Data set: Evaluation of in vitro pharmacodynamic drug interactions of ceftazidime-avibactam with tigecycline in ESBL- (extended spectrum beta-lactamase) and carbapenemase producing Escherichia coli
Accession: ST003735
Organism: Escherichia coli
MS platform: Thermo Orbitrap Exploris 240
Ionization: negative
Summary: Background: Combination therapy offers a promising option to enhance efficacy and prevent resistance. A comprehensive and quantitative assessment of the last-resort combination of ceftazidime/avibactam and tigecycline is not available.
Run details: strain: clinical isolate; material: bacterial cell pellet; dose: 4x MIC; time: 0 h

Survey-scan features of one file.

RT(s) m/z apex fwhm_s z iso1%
8 184.063 8.1e4 4 - -
8 146.073 7.8e4 3 - -
8 116.026 7.7e4 4 - -
8 161.083 7.6e4 4 - -
8 185.084 7.6e4 4 - -
8 190.074 7.3e4 4 - -
8 90.010 7.2e4 4 - -
8 108.057 7.2e4 4 - -
8 104.026 7.1e4 3 - -
9 171.068 3.5e5 4 - -
9 173.083 1.5e5 4 - -
9 210.079 1.0e5 4 - -
9 162.067 8.7e4 4 - -
9 239.105 7.8e4 4 - -
10 65.015 1.5e6 11 - -
11 61.018 2.0e6 3 - -
14 106.041 1.5e6 4 - -
16 194.906 2.0e6 13 - -
18 132.057 2.5e5 3 - -
18 171.832 1.4e5 10 - -
18 133.052 1.4e5 4 - -
18 147.068 1.1e5 3 - -
18 150.067 7.6e4 4 - -
18 109.041 4.5e5 3 - -
18 107.036 3.4e5 3 - -
18 145.052 3.1e5 3 - -
18 107.045 2.2e5 3 - -
18 130.041 1.9e5 3 - -
18 120.057 1.6e5 4 - -
18 118.041 1.6e5 3 - -
18 131.036 1.5e5 3 - -
18 123.057 1.2e5 3 - -
18 121.052 1.1e5 3 - -
18 105.046 1.0e5 4 - -
18 144.057 7.6e4 3 - -
18 138.067 7.3e4 6 - -
18 66.010 7.2e4 3 - -
18 116.026 7.1e4 3 - -
21 65.015 8.9e5 3 - -
21 131.036 8.8e4 3 - -
23 171.832 1.6e5 5 - -
25 61.018 2.0e6 8 - -
25 194.906 1.9e6 4 - -
25 65.015 1.6e6 5 - -
26 83.025 1.5e6 7 - -
26 107.036 7.0e5 2 - -
26 130.041 3.3e5 2 1 8
26 159.068 2.5e5 4 - -
26 131.036 2.0e5 4 - -
26 146.073 1.0e5 4 - -
26 212.094 8.8e4 3 - -
26 108.020 8.3e4 6 - -
26 149.047 8.0e4 3 - -
26 162.068 7.7e4 4 - -
26 90.010 7.3e4 4 - -
28 106.041 1.7e6 2 - -
29 173.084 1.4e5 3 - -
29 210.079 8.2e4 4 - -
31 141.017 7.2e5 14 - -
31 73.030 1.1e5 5 - -
32 61.018 2.0e6 4 - -
33 119.947 7.8e4 13 - -
33 109.041 8.6e5 3 1 3
33 107.036 7.7e5 3 - -
33 91.030 7.1e5 3 1 4
33 145.052 5.8e5 3 1 8
33 132.057 4.7e5 3 - -
33 124.052 4.0e5 3 - -
33 107.044 3.8e5 3 - -
33 92.025 3.3e5 3 - -
33 130.041 3.3e5 3 - -
33 120.057 3.2e5 3 - -
33 157.052 3.0e5 3 - -
33 133.052 2.9e5 3 - -
33 171.068 2.9e5 3 - -
33 131.036 2.8e5 3 - -
33 118.041 2.8e5 3 - -
33 159.068 2.5e5 3 - -
33 163.063 2.2e5 3 - -
33 82.030 2.2e5 3 - -
33 186.079 2.2e5 3 - -
33 105.046 2.1e5 3 - -
33 148.052 2.1e5 3 - -
33 147.068 1.9e5 3 - -
33 121.052 1.8e5 3 - -
33 123.057 1.7e5 3 - -
33 65.999 1.6e5 3 - -
33 136.052 1.6e5 3 - -
33 97.041 1.5e5 3 - -
33 110.036 1.5e5 3 - -
33 150.067 1.5e5 3 - -
33 144.057 1.4e5 3 - -
33 96.057 1.4e5 3 - -
33 134.036 1.4e5 3 - -
33 122.036 1.3e5 3 - -
33 198.079 1.3e5 3 - -
33 116.026 1.3e5 3 - -
33 173.083 1.2e5 3 - -
33 172.063 1.2e5 3 - -
33 138.067 1.2e5 3 - -
